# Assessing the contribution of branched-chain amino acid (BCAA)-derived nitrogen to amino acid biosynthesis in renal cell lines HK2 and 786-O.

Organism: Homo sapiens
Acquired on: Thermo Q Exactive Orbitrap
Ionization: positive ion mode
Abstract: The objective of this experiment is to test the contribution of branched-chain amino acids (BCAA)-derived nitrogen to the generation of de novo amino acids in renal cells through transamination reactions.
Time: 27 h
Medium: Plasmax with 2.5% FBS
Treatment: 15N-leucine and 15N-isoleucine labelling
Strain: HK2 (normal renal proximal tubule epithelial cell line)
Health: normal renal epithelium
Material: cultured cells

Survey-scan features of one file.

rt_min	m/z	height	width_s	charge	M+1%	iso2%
14.55	173.080	1.1e5	184	-	-	-
14.55	128.107	1.1e5	188	-	-	-
14.55	129.077	9.2e4	111	-	-	-
14.57	707.363	1.0e5	16	-	-	-
14.61	111.066	1.1e6	194	-	-	-
14.61	98.984	8.0e5	10	-	-	-
14.63	618.569	2.9e5	22	-	-	-
14.63	156.101	1.2e5	185	-	-	-
14.63	215.093	1.1e5	171	-	-	-
14.63	622.439	8.7e4	13	-	-	-
14.65	332.184	2.8e5	199	-	-	-
14.65	212.084	2.2e5	73	-	-	-
14.65	617.945	1.2e5	22	-	-	-
14.65	260.185	1.0e5	184	-	-	-
14.65	315.157	1.0e5	11	-	-	-
14.68	344.057	1.0e6	10	-	-	-
14.68	216.066	5.9e5	39	-	-	-
14.68	195.087	3.5e5	197	-	-	-
14.68	310.234	2.7e5	207	-	-	-
14.68	555.144	2.7e5	9	1	29	-
14.68	196.080	2.6e5	184	-	-	-
14.68	212.105	2.3e5	191	-	-	-
14.68	275.102	1.7e5	10	-	-	-
14.68	212.126	1.2e5	117	-	-	-
14.68	155.117	9.9e4	128	-	-	-
14.68	570.455	9.3e4	174	-	-	-
14.68	109.064	9.1e4	196	-	-	-
14.68	286.055	8.6e4	8	-	-	-
14.70	323.072	7.0e5	10	1	16	-
14.70	304.065	3.7e5	10	-	-	-
14.70	212.103	1.9e5	173	-	-	-
14.70	158.081	1.5e5	193	-	-	-
14.70	166.064	1.5e5	193	-	-	-
14.70	345.053	1.3e5	8	-	-	-
14.70	276.070	1.3e5	8	-	-	-
14.70	405.198	1.3e5	89	-	-	-
14.70	115.075	9.9e4	173	-	-	-
14.70	252.002	9.4e4	36	-	-	-
14.70	706.079	8.6e4	8	-	-	-
14.72	214.098	2.2e5	196	-	-	-
14.72	193.094	1.5e5	25	-	-	-
14.72	131.117	9.8e4	177	-	-	-
14.72	326.987	9.2e4	187	-	-	-
14.72	712.073	9.1e4	13	-	-	-
14.74	707.220	1.2e5	27	-	-	-
14.76	275.207	1.5e5	18	-	-	-
14.76	715.969	1.1e5	14	-	-	-
14.76	210.169	8.7e4	197	-	-	-
14.79	711.933	1.2e5	14	-	-	-
14.79	250.987	1.0e5	169	-	-	-
14.79	452.393	8.7e4	69	-	-	-
14.81	98.984	7.8e5	21	-	-	-
14.81	216.631	3.0e5	16	-	-	-
14.81	622.190	1.3e5	21	-	-	-
14.81	123.594	1.3e5	10	-	-	-
14.81	164.091	9.1e4	186	-	-	-
14.83	236.148	9.9e4	189	-	-	-
14.85	706.365	9.8e4	36	-	-	-
14.85	173.091	9.7e4	188	-	-	-
14.87	139.050	1.7e5	26	-	-	-
14.90	188.175	2.3e5	54	-	-	-
14.90	151.032	1.9e5	202	-	-	-
14.92	715.721	1.4e5	16	-	-	-
14.98	216.018	9.0e4	178	-	-	-
15.03	428.035	1.6e5	13	-	-	-
15.05	114.055	9.3e4	193	-	-	-
15.07	112.120	2.3e5	213	-	-	-
15.07	261.191	1.1e5	20	-	-	-
15.07	166.049	8.6e4	141	-	-	-
15.16	424.361	1.1e5	131	-	-	-
15.16	715.720	1.0e5	8	-	-	-
15.18	98.984	8.2e5	13	-	-	-
15.20	128.070	3.2e5	30	-	-	-
15.20	84.080	3.2e5	8	-	-	-
15.20	523.996	1.0e5	68	-	-	-
15.22	256.165	2.1e5	197	-	-	-
15.22	617.820	1.1e5	17	-	-	-
15.22	706.079	1.0e5	25	-	-	-
15.24	358.199	3.1e5	12	-	-	-
15.24	169.094	2.9e5	16	-	-	-
15.24	129.102	2.0e5	21	-	-	-
15.24	100.039	1.3e5	192	-	-	-
15.26	306.180	1.0e5	187	-	-	-
15.31	139.050	1.5e5	10	-	-	-
15.33	260.879	1.6e5	143	-	-	-
15.33	716.054	1.1e5	10	-	-	-
15.33	212.128	9.2e4	12	-	-	-
15.40	98.984	8.1e5	16	-	-	-
15.40	190.049	1.8e5	176	-	-	-
15.40	198.112	1.1e5	113	-	-	-
15.44	238.897	1.4e5	156	-	-	-
15.46	90.110	1.7e5	136	-	-	-
15.46	212.107	1.4e5	29	-	-	-
15.48	139.050	1.5e5	11	-	-	-
15.48	706.649	1.5e5	34	-	-	-
15.48	619.193	1.3e5	16	-	-	-
15.51	300.201	1.1e5	191	-	-	-
15.53	98.984	8.3e5	8	-	-	-
15.57	172.132	1.2e5	191	-	-	-
15.59	139.049	1.3e5	9	-	-	-
